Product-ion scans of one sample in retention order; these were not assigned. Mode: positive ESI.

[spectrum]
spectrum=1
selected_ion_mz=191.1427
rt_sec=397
m/e	INTENSITY [%]
59.050	8
68.984	3
82.014	5
86.994	6
100.025	14
105.004	8
110.009	14
118.035	4
121.065	3
128.019	100
129.022	10
146.030	21
147.031	3
149.024	3
149.096	3
151.036	7
163.112	4
166.982	6
191.143	6

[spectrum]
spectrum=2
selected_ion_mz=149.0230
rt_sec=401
m/e	INTENSITY [%]
59.050	4
64.928	22
73.066	4
82.015	3
86.994	5
89.060	23
100.025	13
105.005	8
105.955	5
110.010	5
118.035	7
123.965	100
124.969	5
128.019	35
146.030	7
146.982	7
149.023	13

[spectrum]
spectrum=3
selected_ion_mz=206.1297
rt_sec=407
m/e	INTENSITY [%]
84.960	100
102.971	18
120.981	5
125.986	19
143.997	35
162.007	4
167.013	3

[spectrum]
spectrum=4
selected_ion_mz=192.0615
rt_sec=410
m/e	INTENSITY [%]
59.050	10
68.984	3
82.014	6
86.994	7
100.025	14
105.004	7
110.009	14
118.035	5
128.019	100
129.021	16
130.019	11
146.030	23
147.033	4
148.027	3
151.035	8
166.984	3

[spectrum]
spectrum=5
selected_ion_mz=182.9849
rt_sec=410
m/e	INTENSITY [%]
56.966	3
72.939	4
84.960	100
90.949	3
93.071	2
95.087	4
98.985	31
102.971	16
103.077	3
113.964	49
120.982	8
123.082	11
125.061	3
125.988	7
127.017	11
131.974	20
137.098	2
141.960	9
143.997	19
155.048	4
159.971	10
165.093	3

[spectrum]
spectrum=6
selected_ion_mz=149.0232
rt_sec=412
m/e	INTENSITY [%]
59.050	3
64.928	19
73.066	4
86.994	4
87.046	4
89.060	24
100.025	12
105.004	7
105.955	5
110.010	2
118.036	5
123.965	100
124.970	3
128.019	32
146.030	9
146.982	6
149.023	10

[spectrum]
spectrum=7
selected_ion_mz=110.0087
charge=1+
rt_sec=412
m/e	INTENSITY [%]
67.055	24
69.046	33
81.071	12
108.082	100

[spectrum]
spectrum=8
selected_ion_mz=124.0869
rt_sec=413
m/e	INTENSITY [%]
56.966	6
70.014	2
79.019	22
81.071	2
83.062	3
84.961	4
88.025	15
106.067	8
122.097	75
124.087	100

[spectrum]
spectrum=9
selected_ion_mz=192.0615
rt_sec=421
m/e	INTENSITY [%]
59.050	12
68.984	3
82.015	6
86.994	8
100.025	16
101.027	2
102.023	2
105.004	9
110.010	14
111.012	2
118.035	5
128.020	100
129.022	15
130.019	13
146.030	21
147.031	4
148.029	3
151.035	8
166.984	2

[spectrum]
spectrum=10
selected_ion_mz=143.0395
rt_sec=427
m/e	INTENSITY [%]
59.061	3
62.930	14
70.013	3
79.019	13
88.024	11
103.957	7
120.024	3
121.966	100

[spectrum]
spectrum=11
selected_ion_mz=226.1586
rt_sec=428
m/e	INTENSITY [%]
51.906	2
84.960	27
90.977	74
95.087	3
100.114	4
113.964	23
117.981	3
131.975	3
141.960	7
143.998	11
145.899	3
158.965	6
159.971	12
162.009	8
185.116	4
186.188	3
188.915	2
226.159	100

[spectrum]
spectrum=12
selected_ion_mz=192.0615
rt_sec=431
m/e	INTENSITY [%]
59.050	11
68.983	3
82.014	6
86.994	8
100.025	15
101.027	2
105.004	7
110.010	13
111.010	2
118.035	5
128.019	100
129.022	14
130.017	12
146.030	23
147.031	3
148.027	2
151.035	8

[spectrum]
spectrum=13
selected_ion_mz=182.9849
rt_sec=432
m/e	INTENSITY [%]
56.943	3
72.938	4
84.960	100
90.949	3
95.087	5
98.985	34
99.046	3
102.971	15
113.964	61
120.982	5
123.082	10
125.061	3
125.988	9
127.017	12
131.975	24
137.098	4
141.960	10
143.999	20
149.098	3
155.049	3
159.971	11
165.093	5

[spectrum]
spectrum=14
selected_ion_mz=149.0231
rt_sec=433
m/e	INTENSITY [%]
59.050	3
64.928	23
73.066	3
82.015	3
86.994	4
87.046	3
89.060	21
100.025	14
105.004	6
105.955	6
110.010	4
118.036	5
123.965	100
124.969	5
128.020	33
134.061	2
146.030	7
146.980	7
149.023	11

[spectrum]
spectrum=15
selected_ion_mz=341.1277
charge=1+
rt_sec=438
m/e	INTENSITY [%]
123.984	6
162.093	6
236.164	36
260.051	8
268.044	8
270.055	24
272.057	8
283.062	32
285.080	51
286.054	18
286.086	10
287.078	18
288.071	7
298.086	19
300.103	70
301.077	8
301.110	12
302.101	29
316.096	25
318.113	100
319.115	21
320.111	36

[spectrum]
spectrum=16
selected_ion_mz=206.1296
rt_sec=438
m/e	INTENSITY [%]
84.960	100
102.971	17
120.981	4
125.986	18
143.997	30
162.007	4
167.013	2
177.091	5
206.130	5

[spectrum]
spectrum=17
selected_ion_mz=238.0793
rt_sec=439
m/e	INTENSITY [%]
151.075	5
164.083	6
177.091	4
178.099	3
179.107	11
180.113	2
193.122	25
194.126	3
206.130	29
207.134	4
221.124	2
221.134	6
221.154	100
222.157	17

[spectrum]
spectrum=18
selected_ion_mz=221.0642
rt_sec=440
m/e	INTENSITY [%]
91.056	3
121.065	13
134.074	3
135.082	8
147.082	6
149.098	6
151.076	23
163.077	3
163.114	7
164.083	26
165.129	2
177.091	28
178.099	13
179.107	35
180.113	9
191.109	7
193.122	66
194.126	10
206.130	100
207.134	13

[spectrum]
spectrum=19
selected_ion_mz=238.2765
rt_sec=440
m/e	INTENSITY [%]
121.067	2
151.075	7
163.114	2
164.083	7
177.091	5
178.099	4
179.107	10
180.113	2
193.123	24
194.126	4
206.130	32
207.133	4
221.124	3
221.134	5
221.154	100
222.157	20
223.163	2

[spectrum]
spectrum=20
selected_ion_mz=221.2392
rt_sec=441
m/e	INTENSITY [%]
91.056	3
105.071	3
121.066	10
134.074	6
135.082	12
147.082	6
149.098	3
151.075	23
163.078	6
163.114	9
164.083	27
165.091	3
165.129	3
177.091	27
178.101	13
179.107	40
180.115	9
191.110	10
193.122	78
194.129	10
206.130	100
207.133	19

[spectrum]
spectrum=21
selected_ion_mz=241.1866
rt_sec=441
m/e	INTENSITY [%]
151.075	3
152.079	4
164.083	2
165.087	5
178.094	4
179.105	4
180.110	10
181.115	3
193.123	4
194.126	23
195.128	5
206.130	3
207.133	32
208.136	7
221.154	3
222.157	100
223.160	24
224.162	3
239.183	3

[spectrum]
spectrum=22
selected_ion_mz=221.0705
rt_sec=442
m/e	INTENSITY [%]
91.056	3
121.066	11
123.082	2
134.074	3
135.082	7
147.082	3
149.099	3
151.076	26
161.100	2
163.077	4
163.113	4
164.084	26
165.091	2
177.091	23
178.099	16
179.107	35
180.115	10
191.108	5
193.122	81
194.128	11
206.130	100
207.134	15

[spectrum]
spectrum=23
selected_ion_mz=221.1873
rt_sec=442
m/e	INTENSITY [%]
91.055	6
92.118	3
105.071	2
121.067	10
134.074	3
135.082	9
147.082	4
151.075	29
152.080	2
163.077	2
163.114	8
164.083	28
177.091	26
178.099	15
179.107	34
180.115	7
191.108	4
193.122	76
194.127	13
206.130	100
207.133	16

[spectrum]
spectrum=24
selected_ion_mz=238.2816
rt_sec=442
m/e	INTENSITY [%]
151.076	6
163.114	2
164.083	6
177.094	4
178.101	3
179.107	12
180.115	3
193.122	22
194.129	3
206.130	29
207.133	5
221.133	6
221.154	100
222.157	18

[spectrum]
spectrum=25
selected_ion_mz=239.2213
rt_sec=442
m/e	INTENSITY [%]
151.077	6
164.085	5
177.094	4
178.100	4
179.107	11
193.122	25
194.129	3
206.130	25
207.137	5
221.123	4
221.133	5
221.153	100
222.157	19

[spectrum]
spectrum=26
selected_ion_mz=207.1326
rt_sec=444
m/e	INTENSITY [%]
84.960	100
102.971	14
120.981	3
125.986	18
143.997	25
162.007	3

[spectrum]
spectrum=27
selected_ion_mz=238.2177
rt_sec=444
m/e	INTENSITY [%]
147.082	2
151.077	5
164.083	4
177.092	3
178.101	2
179.107	11
180.115	2
193.122	21
194.126	4
206.130	27
207.137	3
221.124	4
221.154	100
222.157	17

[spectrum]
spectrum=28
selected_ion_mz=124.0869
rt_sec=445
m/e	INTENSITY [%]
79.019	7
81.071	2
83.061	2
84.961	5
88.025	6
106.067	8
122.097	79
124.087	100

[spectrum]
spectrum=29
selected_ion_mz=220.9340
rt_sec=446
m/e	INTENSITY [%]
87.046	8
90.978	5
121.066	7
134.074	2
135.082	9
147.082	5
149.098	4
151.075	24
163.076	4
163.114	8
164.083	23
165.092	5
177.091	29
178.098	12
179.107	35
180.113	8
189.130	2
191.109	5
193.122	69
194.126	9
206.130	100
207.134	19

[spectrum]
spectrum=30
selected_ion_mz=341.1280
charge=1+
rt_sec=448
m/e	INTENSITY [%]
123.983	8
236.165	45
260.051	7
270.059	24
283.062	30
285.081	50
286.055	18
286.085	6
287.082	16
288.070	7
298.092	18
300.102	69
301.077	5
301.110	14
301.146	17
302.106	21
303.076	5
316.102	22
318.113	100
319.119	11
320.117	36
341.133	7

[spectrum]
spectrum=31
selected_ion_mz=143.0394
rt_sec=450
m/e	INTENSITY [%]
59.061	3
62.930	13
70.013	2
79.019	15
88.024	12
103.956	9
120.024	3
121.966	100

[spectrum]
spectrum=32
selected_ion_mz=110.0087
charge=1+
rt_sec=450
m/e	INTENSITY [%]
67.056	20
69.046	42
70.066	11
108.082	100

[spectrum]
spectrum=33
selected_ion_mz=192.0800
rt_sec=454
m/e	INTENSITY [%]
59.050	9
68.983	3
82.014	6
86.993	8
100.025	14
105.004	8
110.009	13
118.035	4
128.019	100
129.021	16
130.017	12
146.030	22
147.031	3
148.027	2
151.036	7
165.069	3
192.081	38

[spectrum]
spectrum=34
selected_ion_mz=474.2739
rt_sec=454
m/e	INTENSITY [%]
192.081	11
193.086	3
194.096	67
195.100	12
220.075	2
221.154	11
237.102	100
238.105	22
238.180	4

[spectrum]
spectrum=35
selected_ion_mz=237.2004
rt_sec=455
m/e	INTENSITY [%]
192.081	19
193.086	4
194.097	100
195.100	17
220.076	2

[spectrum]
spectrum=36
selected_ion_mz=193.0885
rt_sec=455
m/e	INTENSITY [%]
59.050	9
68.983	3
82.015	11
86.994	9
89.061	4
100.025	14
102.023	2
105.005	4
110.010	17
118.037	3
128.019	100
129.022	19
130.019	19
146.030	25
147.032	2
148.029	3
151.036	6
165.071	2
193.088	20

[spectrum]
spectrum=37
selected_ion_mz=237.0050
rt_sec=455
m/e	INTENSITY [%]
192.081	18
193.085	4
194.096	100
195.100	16
220.075	2

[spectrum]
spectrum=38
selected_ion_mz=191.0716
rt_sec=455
m/e	INTENSITY [%]
59.050	4
68.983	3
82.014	6
86.993	6
100.025	14
105.004	6
110.009	13
118.035	4
128.019	100
129.020	10
146.030	22
147.031	2
149.023	2
151.035	9
165.069	3
191.073	4

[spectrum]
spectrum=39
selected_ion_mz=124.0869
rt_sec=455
m/e	INTENSITY [%]
56.966	5
79.019	11
81.071	2
83.062	5
84.961	5
88.024	16
92.115	3
106.067	6
122.097	81
124.087	100

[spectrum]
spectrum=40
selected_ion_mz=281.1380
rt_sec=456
m/e	INTENSITY [%]
192.081	8
194.096	51
195.100	6
237.068	3
237.080	5
237.102	100
238.105	15

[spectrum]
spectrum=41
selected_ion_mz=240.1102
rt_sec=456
m/e	INTENSITY [%]
192.081	3
193.084	19
194.097	13
195.100	100
196.103	17
221.079	2
221.153	3
238.105	62

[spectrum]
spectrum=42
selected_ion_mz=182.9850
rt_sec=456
m/e	INTENSITY [%]
56.943	4
60.959	3
72.938	5
81.071	3
84.960	100
95.087	5
98.985	34
102.972	17
113.964	60
120.982	8
123.082	10
125.061	4
125.988	12
127.017	12
131.976	23
137.097	4
141.961	12
143.999	20
154.992	2
155.049	3
159.971	12
162.010	4

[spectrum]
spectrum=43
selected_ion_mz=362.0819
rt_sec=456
m/e	INTENSITY [%]
56.966	4
57.003	3
59.032	3
84.961	26
90.977	29
98.948	4
268.068	9
293.064	18
311.076	20
321.055	100
322.064	23
339.066	46
340.071	12

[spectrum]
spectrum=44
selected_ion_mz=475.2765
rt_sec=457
m/e	INTENSITY [%]
179.109	2
192.081	12
193.089	4
193.122	5
194.072	2
194.096	62
195.100	20
206.130	6
221.154	33
222.160	6
237.069	4
237.079	5
237.102	100
238.105	38
238.180	10
239.112	4
239.187	2

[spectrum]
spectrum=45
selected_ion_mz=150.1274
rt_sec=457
m/e	INTENSITY [%]
59.050	5
68.984	6
73.066	4
82.015	10
86.994	18
87.045	3
89.060	93
100.025	42
105.004	22
110.010	12
118.035	19
123.016	5
128.019	98
129.021	11
133.087	2
134.062	8
135.105	3
146.030	26
147.033	2
148.114	6
150.128	100

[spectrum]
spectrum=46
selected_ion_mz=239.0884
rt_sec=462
m/e	INTENSITY [%]
89.061	3
151.075	6
164.083	8
177.090	4
178.102	4
179.106	10
180.115	4
192.081	8
193.088	3
193.122	27
194.097	38
194.129	3
195.100	13
206.130	26
207.134	4
221.124	3
221.133	5
221.154	100
222.157	20
223.162	2
237.102	20
239.089	5

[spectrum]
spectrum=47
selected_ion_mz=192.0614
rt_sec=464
m/e	INTENSITY [%]
59.050	12
68.984	3
82.014	7
86.994	7
100.025	16
105.004	7
110.010	12
111.011	2
118.035	5
128.019	100
129.022	17
130.018	11
146.030	20
147.033	4
148.029	3
151.035	8
166.982	2

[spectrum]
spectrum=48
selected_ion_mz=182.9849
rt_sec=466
m/e	INTENSITY [%]
72.939	10
84.960	100
90.949	5
93.071	3
98.985	35
99.045	4
102.971	16
107.087	3
109.066	3
113.964	54
121.102	3
123.082	13
125.061	3
125.988	12
127.017	15
131.975	16
139.113	3
141.960	11
143.997	27
149.098	3
155.049	4
159.970	18

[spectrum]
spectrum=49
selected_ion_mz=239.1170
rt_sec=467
m/e	INTENSITY [%]
89.061	3
151.077	6
164.083	6
177.093	4
178.102	4
179.107	14
180.113	3
193.122	23
194.096	34
194.128	4
195.100	11
196.112	5
206.130	32
207.133	6
221.134	5
221.154	100
222.095	5
222.157	19
237.102	9

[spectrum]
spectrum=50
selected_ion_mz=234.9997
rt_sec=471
m/e	INTENSITY [%]
59.050	2
97.066	3
98.094	3
101.060	25
111.046	3
152.949	17
170.960	26
172.980	3
173.083	4
188.172	2
192.083	15
193.134	4
193.976	5
194.096	100
217.109	12

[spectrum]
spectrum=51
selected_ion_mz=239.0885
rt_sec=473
m/e	INTENSITY [%]
89.061	4
151.075	7
164.083	8
177.094	4
178.103	4
179.107	13
193.122	24
194.096	19
194.128	4
195.100	7
206.130	28
207.133	6
221.133	5
221.154	100
222.157	21
237.102	10
239.093	5

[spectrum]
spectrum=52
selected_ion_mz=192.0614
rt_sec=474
m/e	INTENSITY [%]
59.050	11
68.984	3
82.014	6
86.994	7
100.025	14
105.004	8
110.010	12
118.037	5
128.019	100
129.022	15
130.018	12
146.030	23
147.033	4
148.029	3
151.035	9

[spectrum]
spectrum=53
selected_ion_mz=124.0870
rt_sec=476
m/e	INTENSITY [%]
56.966	6
79.019	16
81.071	2
83.062	3
84.961	3
88.024	12
106.067	6
122.097	87
124.087	100

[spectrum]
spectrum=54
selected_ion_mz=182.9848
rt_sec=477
m/e	INTENSITY [%]
56.966	5
72.938	4
84.960	100
90.949	4
95.087	4
97.066	3
98.985	35
102.972	22
113.964	47
120.982	4
123.082	10
125.062	5
125.988	10
127.017	14
131.966	4
131.976	20
137.097	3
141.960	9
143.997	19
155.048	7
159.970	16
165.093	10

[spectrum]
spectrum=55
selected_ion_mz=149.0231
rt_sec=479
m/e	INTENSITY [%]
59.050	3
64.928	23
73.066	4
82.015	4
86.994	5
89.060	21
100.025	13
105.004	8
105.955	6
118.036	6
123.965	100
124.969	5
128.019	35
146.030	7
146.981	9
149.023	10

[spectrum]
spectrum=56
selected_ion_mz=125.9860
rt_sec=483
m/e	INTENSITY [%]
60.989	2
81.071	5
83.062	3
84.961	15
85.066	3
92.117	4
103.925	2
106.067	6
124.040	4
124.078	20
124.087	100

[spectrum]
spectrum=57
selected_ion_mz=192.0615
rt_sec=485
m/e	INTENSITY [%]
59.050	10
68.984	3
82.014	5
86.994	8
100.025	15
101.026	3
102.022	2
105.004	7
110.009	12
118.035	4
128.019	100
129.022	15
130.019	12
146.030	22
147.031	4
148.029	3
151.036	9

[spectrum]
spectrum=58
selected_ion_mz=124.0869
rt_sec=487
m/e	INTENSITY [%]
56.966	7
70.014	2
79.019	14
83.061	4
84.961	2
88.024	18
96.046	2
106.067	5
122.097	85
124.087	100

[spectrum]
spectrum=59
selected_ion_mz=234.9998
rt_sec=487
m/e	INTENSITY [%]
56.066	3
86.093	4
87.045	5
101.060	33
152.947	32
155.072	7
170.958	53
172.980	5
173.014	4
173.083	9
192.083	20
194.097	100
217.110	25

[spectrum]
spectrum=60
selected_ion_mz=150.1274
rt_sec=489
m/e	INTENSITY [%]
59.050	2
68.983	3
73.066	2
82.014	10
86.994	10
87.045	2
89.060	71
100.025	35
101.027	2
105.004	19
107.071	2
110.010	7
118.035	12
123.015	4
128.019	82
129.021	9
134.060	10
135.106	2
146.032	18
148.113	4
150.128	100

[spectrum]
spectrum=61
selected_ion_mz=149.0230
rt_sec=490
m/e	INTENSITY [%]
64.928	19
73.066	2
82.015	3
86.994	4
89.060	21
100.025	12
105.004	7
105.955	6
110.010	3
118.037	3
123.965	100
124.969	4
128.019	28
134.061	2
146.032	7
146.980	8
149.023	8

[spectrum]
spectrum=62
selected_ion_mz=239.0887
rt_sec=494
m/e	INTENSITY [%]
89.061	6
151.076	9
164.085	6
177.093	2
178.103	3
179.109	13
192.082	2
193.122	27
194.096	13
195.102	5
206.130	32
207.136	3
221.154	100
222.157	23
237.106	7
239.089	10

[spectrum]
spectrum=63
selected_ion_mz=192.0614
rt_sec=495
m/e	INTENSITY [%]
59.050	10
68.984	3
82.015	5
86.994	7
100.025	15
101.027	3
105.004	8
110.010	13
118.035	5
128.019	100
129.022	14
130.019	10
146.030	21
147.033	4
148.029	3
151.035	9

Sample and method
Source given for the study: Law enforcement seizures, Powder
Material: seized new psychoactive substance powder dissolved in methanol
Extract: methanol
Project: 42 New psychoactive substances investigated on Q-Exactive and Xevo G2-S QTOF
